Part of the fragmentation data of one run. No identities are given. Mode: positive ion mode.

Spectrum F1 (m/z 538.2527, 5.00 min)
over 30%: [520.248 538.255]
10 to 30%: [521.238 536.240]
up to 10%: [126.023 131.089 177.130 271.205 302.114 502.238 503.242 518.203 520.192 522.258]

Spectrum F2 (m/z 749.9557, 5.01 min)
over 30%: [464.282 465.286 482.295]
10 to 30%: [483.298]
up to 10%: [466.286 484.295 500.306 501.309]

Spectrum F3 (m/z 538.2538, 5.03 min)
over 30%: [520.237 538.251]
10 to 30%: [148.000]
up to 10%: [126.025 145.099 147.120 413.264 486.274 502.236 503.241 504.248 518.214 521.254 536.234]

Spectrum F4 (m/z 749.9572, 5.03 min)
over 30%: [464.283 465.288 482.297]
10 to 30%: [466.285 483.291 500.301]
up to 10%: [465.231 484.289]

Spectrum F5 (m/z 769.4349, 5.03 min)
over 30%: [464.280 465.290]
10 to 30%: [482.297 483.296 522.283]
up to 10%: [368.184 464.182 465.216 468.245 500.301 520.251 522.221 523.303 538.262]

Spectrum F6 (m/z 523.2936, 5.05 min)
over 30%: [148.003 486.263]
10 to 30%: [487.265]
up to 10%: [109.098 143.090 149.004 161.135 201.169 215.167 302.144 339.271 486.215 504.279 518.202]

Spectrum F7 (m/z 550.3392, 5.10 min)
over 30%: [184.072]
10 to 30%: [104.106 381.317 399.324]
up to 10%: [86.093 125.005 161.129 185.078 283.241 381.280 382.325 412.213 417.333]

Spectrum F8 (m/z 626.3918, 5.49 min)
over 30%: [623.031]
10 to 30%: [433.327 541.016 559.028 624.036]
up to 10%: [127.116 129.103 141.014 254.926 415.322 415.963 457.008 542.012 560.014]

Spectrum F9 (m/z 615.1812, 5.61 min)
over 30%: [615.181]
up to 10%: [111.116 184.125 185.136 231.213 244.172 256.210 383.340 439.311 440.279 527.156 556.174 557.177 598.167]

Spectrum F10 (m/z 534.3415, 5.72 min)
over 30%: [184.072 463.290]
10 to 30%: [104.107 125.001 213.162 365.319 383.332 462.266]
up to 10%: [91.052 147.115 169.100 227.147 227.179 255.209]

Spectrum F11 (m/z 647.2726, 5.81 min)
over 30%: [299.140]
10 to 30%: [190.084 255.115 286.122 300.140 516.228 554.239 647.274]
up to 10%: [148.069 271.104 327.144 329.152 383.158 443.189]

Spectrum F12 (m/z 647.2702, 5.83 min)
over 30%: [299.140]
10 to 30%: [205.096 300.143 327.129 329.146 647.265]
up to 10%: [187.087 255.109 269.136 285.125 286.129 313.148 326.127 442.163]

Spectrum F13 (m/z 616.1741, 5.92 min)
over 30%: [616.177]
10 to 30%: [557.157 558.169]
up to 10%: [160.097 425.355 498.150 518.212 555.151 557.056 557.999 614.172]

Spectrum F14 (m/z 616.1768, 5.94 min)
over 30%: [557.163 616.175]
10 to 30%: [558.167]
up to 10%: [498.149 555.166 557.082 559.165 614.179]

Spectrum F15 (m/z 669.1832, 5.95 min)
over 30%: [616.176 617.173]
10 to 30%: [618.183 622.030]
up to 10%: [110.076 124.077 129.105 192.110 433.165 557.157 560.151 578.192 614.193 615.954]

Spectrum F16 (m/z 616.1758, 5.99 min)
over 30%: [557.163 616.176]
10 to 30%: [558.165]
up to 10%: [498.149 555.167 559.169 614.181]

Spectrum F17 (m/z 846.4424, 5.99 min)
over 30%: [119.085 281.139 415.210]
10 to 30%: [135.079 416.210 437.189]
up to 10%: [120.088 282.143 295.123]

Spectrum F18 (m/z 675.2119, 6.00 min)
over 30%: [616.176 617.177]
10 to 30%: [618.189]
up to 10%: [184.077 437.195 557.156 557.177 594.169 614.186 656.172]

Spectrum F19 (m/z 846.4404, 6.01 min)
over 30%: [119.084 135.080 281.136 415.209 416.212]
10 to 30%: [120.087 129.053 295.117 437.196]
up to 10%: [159.122 184.066 282.140 616.178 708.109]

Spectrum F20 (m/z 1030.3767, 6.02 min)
over 30%: [204.085 616.178 617.174]
10 to 30%: [120.083 138.059 366.144 614.170]
up to 10%: [136.078 215.142 230.105 290.093 523.786 618.157 618.199]

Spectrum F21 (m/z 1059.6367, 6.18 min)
over 30%: [518.329 540.307 542.327 543.328]
10 to 30%: [104.108 138.054 168.068 204.088 308.103 366.141 519.324 541.320 1059.647]
up to 10%: [290.089]

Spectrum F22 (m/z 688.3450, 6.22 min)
over 30%: [188.089 385.270]
10 to 30%: [86.058 110.060 140.071 152.069 170.081 290.040 294.071 386.271 481.236]
up to 10%: [566.282 586.291 604.320]

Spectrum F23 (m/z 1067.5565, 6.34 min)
over 30%: [184.074 520.342 521.342]
10 to 30%: [361.275 522.283 546.288]
up to 10%: [138.057 185.074 385.270 522.333 523.283 528.267 547.277]

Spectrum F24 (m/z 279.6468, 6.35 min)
over 30%: [124.999 184.072]
10 to 30%: [98.982 166.062 172.948 181.025 190.961 198.966 216.977 240.101 258.039]
up to 10%: [86.095 210.967 228.975]

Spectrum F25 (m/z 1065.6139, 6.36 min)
over 30%: [184.073 520.339]
10 to 30%: [521.343 544.340]
up to 10%: [522.342 542.319 1063.677]

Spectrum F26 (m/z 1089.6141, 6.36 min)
over 30%: [184.074 520.340 521.344]
10 to 30%: [542.321 544.342 546.284]
up to 10%: [185.079 522.344 543.327 568.337]

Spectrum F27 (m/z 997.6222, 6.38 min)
over 30%: [184.073 520.340]
10 to 30%: [478.287 502.292 521.345]
up to 10%: [185.077 290.082 361.272 484.278 494.317 522.344 524.277 526.297 568.332]

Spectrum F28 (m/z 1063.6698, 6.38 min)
over 30%: [184.072 520.340 544.339]
10 to 30%: [521.339 542.318 568.341 1063.672]
up to 10%: [104.107 138.054 366.138 502.292 522.348 526.294 545.345]

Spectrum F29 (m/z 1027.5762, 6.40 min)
over 30%: [502.294 526.293]
10 to 30%: [361.275 385.276 386.277 484.280 503.297 524.276 527.296]
up to 10%: [198.055 504.311 508.277 509.282 525.283]

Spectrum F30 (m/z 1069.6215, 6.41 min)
over 30%: [184.073 502.291 568.340]
10 to 30%: [361.275 366.133 542.333 544.341 566.316 568.288 569.343]
up to 10%: [168.067 527.298 546.334 570.269]

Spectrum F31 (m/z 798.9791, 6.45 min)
over 30%: [104.107]
10 to 30%: [105.111 520.343 542.316 544.339]
up to 10%: [184.071 502.343 507.241 521.343 534.348 543.323 566.322 623.389 798.983]

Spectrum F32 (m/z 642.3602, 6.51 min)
over 30%: [151.076 339.289 340.291]
10 to 30%: [184.074]
up to 10%: [104.071 140.072 152.074 155.011 170.078 188.090 206.104 342.096 540.310 558.343]

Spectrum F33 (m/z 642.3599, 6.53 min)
over 30%: [151.073 333.198 339.286]
10 to 30%: [140.067 152.070 175.075 188.089 340.290]
up to 10%: [110.058 122.056 170.079 206.101 459.308 558.309]

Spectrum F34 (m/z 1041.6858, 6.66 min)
over 30%: [496.339 546.356 1041.691]
10 to 30%: [104.107 184.072 497.342 547.359]
up to 10%: [498.348 518.319 548.363]

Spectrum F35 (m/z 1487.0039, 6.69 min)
over 30%: [991.672 992.676 1487.008]
10 to 30%: [496.337 993.680]
up to 10%: [104.109 496.295 994.673]

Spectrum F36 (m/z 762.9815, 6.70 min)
over 30%: [104.108 518.321]
10 to 30%: [184.073 496.341]
up to 10%: [105.112 497.341 516.316 519.332]

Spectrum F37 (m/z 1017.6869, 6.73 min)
over 30%: [184.073 496.340 522.355]
10 to 30%: [497.345 523.358 1017.686]
up to 10%: [104.107 518.313 522.271 544.338 544.357]

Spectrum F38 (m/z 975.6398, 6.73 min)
over 30%: [496.339]
10 to 30%: [184.073 497.342]
up to 10%: [104.107]

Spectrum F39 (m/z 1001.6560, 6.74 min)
over 30%: [184.073 522.354 523.354]
up to 10%: [185.078 480.305 518.322 520.337 524.362]

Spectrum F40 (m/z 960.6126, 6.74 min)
over 30%: [339.289 480.309]
10 to 30%: [184.074 340.299 462.300 481.313 522.348]
up to 10%: [419.252 463.305 482.316 523.362]

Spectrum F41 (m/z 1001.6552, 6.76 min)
over 30%: [184.074 522.355]
10 to 30%: [520.330 523.361]
up to 10%: [104.105 174.072 185.077 186.065 480.320 496.341 505.263 518.322 523.276 544.340]

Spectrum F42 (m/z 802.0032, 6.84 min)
over 30%: [104.106 184.072]
10 to 30%: [522.350 544.340 802.002]
up to 10%: [185.070 522.308 545.288 800.430]

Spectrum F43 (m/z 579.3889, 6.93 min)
over 30%: [184.073]
10 to 30%: [133.106 141.019 147.115 185.073 367.342]
up to 10%: [121.106 140.099 166.027 169.090 203.152 241.197 245.187 385.344]

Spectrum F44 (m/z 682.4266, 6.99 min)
over 30%: [184.073]
10 to 30%: [185.078 359.187]
up to 10%: [341.181 342.179 360.193 365.204 377.205]

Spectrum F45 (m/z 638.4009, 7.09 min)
over 30%: [184.075]
10 to 30%: [186.079 477.232]
up to 10%: [95.087 151.082 185.072 210.163 264.990 313.283 317.214 591.059 638.401]

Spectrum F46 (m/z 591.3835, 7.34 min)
over 30%: [151.075 191.107]
10 to 30%: [175.076 184.075 205.123 217.082]
up to 10%: [95.009 107.086 126.011 176.079 185.076 218.085 291.090 480.350]

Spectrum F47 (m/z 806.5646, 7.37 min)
over 30%: [184.073]
10 to 30%: [104.107 185.076]
up to 10%: [546.359]

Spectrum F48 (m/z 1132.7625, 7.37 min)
over 30%: [524.371 525.372]
10 to 30%: [104.104]
up to 10%: [526.386]

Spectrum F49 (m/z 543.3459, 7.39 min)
over 30%: [104.107 487.278]
10 to 30%: [506.356]
up to 10%: [146.984 184.072 341.305 488.279 506.288]

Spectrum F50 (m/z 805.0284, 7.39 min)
over 30%: [184.073]
10 to 30%: [104.106 546.344]

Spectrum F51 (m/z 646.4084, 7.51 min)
over 30%: [184.072 469.367]
10 to 30%: [470.367]
up to 10%: [185.077 199.017]

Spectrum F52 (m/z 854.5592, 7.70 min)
over 30%: [184.074]
10 to 30%: [207.999 671.502]
up to 10%: [91.056 143.082 144.059 146.980 176.088 185.071 542.490 546.338 548.392 575.509 672.519]

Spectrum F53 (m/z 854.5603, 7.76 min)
over 30%: [184.073]
10 to 30%: [185.076 207.995]
up to 10%: [671.503]

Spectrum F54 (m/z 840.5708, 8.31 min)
over 30%: [184.073 657.500 781.494]
10 to 30%: [654.478 655.499 658.507 782.506 840.580]
up to 10%: [185.079 653.481 656.502 778.474 779.483 838.560]

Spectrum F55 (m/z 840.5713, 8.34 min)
over 30%: [184.073 657.510 781.495]
10 to 30%: [779.483 782.502 840.578]
up to 10%: [86.096 654.478 655.494 658.512 659.509 778.467 783.498 838.545]

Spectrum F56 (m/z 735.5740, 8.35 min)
over 30%: [184.073 379.280]
10 to 30%: [380.282]
up to 10%: [93.074 145.101 164.008 185.078 331.330 381.295 478.334 575.503]

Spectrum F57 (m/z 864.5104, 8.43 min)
over 30%: [184.073]
10 to 30%: [185.076 745.476 804.556 806.573]
up to 10%: [86.099 135.118 244.169 300.217 385.143 561.527 623.495 746.475 805.557]

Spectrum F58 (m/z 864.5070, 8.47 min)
over 30%: [184.072]
10 to 30%: [155.088 185.075 621.492 804.535]
up to 10%: [129.049 169.098 176.994 204.175 745.468 804.467 805.559 809.471]

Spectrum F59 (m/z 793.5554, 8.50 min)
over 30%: [184.072 649.524 653.548]
10 to 30%: [650.524 651.533 654.545 790.531 791.537]
up to 10%: [385.262 737.486 782.494 782.559 782.604 789.531]

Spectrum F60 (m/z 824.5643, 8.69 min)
over 30%: [184.073]
10 to 30%: [146.982 639.494 763.489 765.494 822.559]
up to 10%: [86.097 185.076 640.494 641.503 643.465 645.479 764.490 824.563]

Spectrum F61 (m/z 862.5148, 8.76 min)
over 30%: [184.073]
10 to 30%: [804.544 805.546 860.587]
up to 10%: [109.101 185.075 203.138 262.049 341.299 371.306 745.503 746.479 844.587 858.597]

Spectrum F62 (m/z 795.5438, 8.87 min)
over 30%: [184.073]
10 to 30%: [185.076 611.465 653.552 735.463]
up to 10%: [146.982 612.477 650.513 651.545 736.457]

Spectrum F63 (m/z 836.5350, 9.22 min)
over 30%: [184.072]
10 to 30%: [185.078 575.508]
up to 10%: [86.095 186.075 325.246 362.266 576.500 649.531]

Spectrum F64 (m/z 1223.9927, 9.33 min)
over 30%: [423.323]
10 to 30%: [424.327 441.334 823.665]
up to 10%: [425.334 442.336 824.658]

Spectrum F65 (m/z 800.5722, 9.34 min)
over 30%: [184.073 401.341]
10 to 30%: [402.344]
up to 10%: [185.070]

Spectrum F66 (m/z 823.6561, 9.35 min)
over 30%: [184.071 423.322]
10 to 30%: [185.073]
up to 10%: [146.985 186.076 207.998 283.998 424.329 441.334 637.475 641.514 642.524 763.489]

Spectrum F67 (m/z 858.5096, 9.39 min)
over 30%: [184.073]
10 to 30%: [185.075 207.997 283.018 283.998 285.007 305.984 672.496]
up to 10%: [87.102 107.089 137.101 560.232 621.511 673.531]

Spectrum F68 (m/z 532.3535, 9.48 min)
over 30%: [361.192]
10 to 30%: [249.068 305.124 362.195 417.260]
up to 10%: [113.107 147.117 363.201 418.246]

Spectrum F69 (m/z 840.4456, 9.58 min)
over 30%: [184.073]
10 to 30%: [185.080 313.276 599.503]
up to 10%: [401.146 403.139 600.504]

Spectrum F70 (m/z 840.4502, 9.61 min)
over 30%: [184.072]
10 to 30%: [313.272 599.497]
up to 10%: [93.071 95.088 171.123 185.078 262.043 327.251 375.253 401.111 480.284 536.207 778.441]

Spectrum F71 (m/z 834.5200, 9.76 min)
over 30%: [184.073 649.519]
10 to 30%: [267.998 284.000 361.282 647.510 651.534]
up to 10%: [149.096 150.057 266.992 322.012 506.237 648.521 650.524]

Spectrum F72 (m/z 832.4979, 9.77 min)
over 30%: [184.073]
10 to 30%: [185.075 268.008 284.001 647.488 649.521]
up to 10%: [97.064 121.099 203.194 207.999 249.994 361.255 649.475 650.506]

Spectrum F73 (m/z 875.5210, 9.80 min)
over 30%: [268.001 283.998]
10 to 30%: [184.072 266.012 269.009 285.000 322.020 575.501 576.509]
up to 10%: [104.110 285.996 323.014 518.194 558.237]

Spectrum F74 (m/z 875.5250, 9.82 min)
over 30%: [267.999 283.997 575.504]
10 to 30%: [184.066 269.000 284.998 322.016]
up to 10%: [85.103 137.130 281.984 305.978 361.026 393.150 584.242]

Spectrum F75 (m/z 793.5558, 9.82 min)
over 30%: [184.073]
10 to 30%: [185.077 651.538]
up to 10%: [164.009 173.134 650.507 652.536 653.558 790.568 791.562 791.606]

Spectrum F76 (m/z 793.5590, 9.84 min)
over 30%: [184.073]
10 to 30%: [185.076 651.534 652.541]
up to 10%: [164.008 649.506 650.527 653.556 790.550]

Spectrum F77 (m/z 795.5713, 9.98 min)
over 30%: [184.074]
10 to 30%: [264.261 282.278 651.539 652.549 654.545]
up to 10%: [109.096 111.119 119.088 145.997 173.020 248.237 653.544 754.474]

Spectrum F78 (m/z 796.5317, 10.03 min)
over 30%: [184.073]
10 to 30%: [264.262 651.539 652.545 755.490]
up to 10%: [120.965 129.057 131.084 143.087 145.102 265.268 327.113 487.216 653.523]

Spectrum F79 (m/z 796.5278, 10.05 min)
over 30%: [184.073]
10 to 30%: [652.536 653.547]
up to 10%: [139.115 162.948 164.015 176.997 185.071 207.130 264.261 264.284 367.315 603.618 651.530]

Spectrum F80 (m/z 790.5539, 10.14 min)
over 30%: [184.073]
10 to 30%: [120.965 164.008 647.497 651.529]
up to 10%: [185.074 186.078 339.290 356.296 625.509 649.518 652.530 745.477 788.524]

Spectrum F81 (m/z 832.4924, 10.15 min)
over 30%: [184.073]
10 to 30%: [131.081 268.009 283.995 322.017 649.510]
up to 10%: [86.093 98.105 173.064 184.047 269.005 385.282 645.477 648.509]

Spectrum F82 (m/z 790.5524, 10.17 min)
over 30%: [184.073]
10 to 30%: [164.008 651.533]
up to 10%: [185.075 647.500 649.503 652.530 790.559]

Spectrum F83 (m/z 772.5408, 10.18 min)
over 30%: [184.072 385.273]
10 to 30%: [145.098 341.301 342.310 627.525 628.542]
up to 10%: [185.078 203.180 229.006 355.065 361.267 392.280 630.507]

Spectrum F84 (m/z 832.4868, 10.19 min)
over 30%: [184.074]
10 to 30%: [207.999 284.000]
up to 10%: [119.078 133.102 165.161 211.205 268.013 282.005 312.258 550.487 647.509 649.525 817.438]

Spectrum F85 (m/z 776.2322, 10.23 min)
over 30%: [184.074 223.064 299.063 355.069 356.070 359.031 371.100 385.276]
10 to 30%: [167.056 285.011 297.084 300.065 357.068 429.089]

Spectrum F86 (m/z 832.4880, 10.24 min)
over 30%: [184.072]
10 to 30%: [146.980 185.074 207.998 284.002 549.488 649.526]
up to 10%: [268.999 283.271 305.987 315.995 318.211 337.172 352.291]

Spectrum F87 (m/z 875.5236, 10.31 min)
over 30%: [268.004 283.999]
10 to 30%: [184.068 269.005 284.975 305.972 322.010 544.219 575.512 576.505 841.512]
up to 10%: [265.998 563.279 578.251]

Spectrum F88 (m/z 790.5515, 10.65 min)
over 30%: [184.073]
10 to 30%: [164.007 651.530]
up to 10%: [120.961 142.939 151.117 184.026 185.075 300.184 649.514 650.518 747.510]

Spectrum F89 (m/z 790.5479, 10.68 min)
over 30%: [184.073]
10 to 30%: [164.007 649.516]
up to 10%: [185.076 267.266 613.483 651.535]

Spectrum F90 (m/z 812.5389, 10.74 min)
over 30%: [184.071]
10 to 30%: [239.092 299.057 355.064 415.051]
up to 10%: [221.088 240.088 285.005 356.061 629.468 753.484 808.582 809.659 810.514]

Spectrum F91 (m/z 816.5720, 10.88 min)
over 30%: [184.074]
10 to 30%: [640.481 816.582]
up to 10%: [104.101 123.119 164.014 205.085 369.354 415.036 629.482 633.456 639.490 813.579]

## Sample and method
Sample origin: Mus musculus
MS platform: maXis
Study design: Blood samples from antibiotic-treated mice were profiled by mass spectrometry.
Run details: method: maXis qTOF; material: blood
Data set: Antibiotic Mice blood 2.11.19
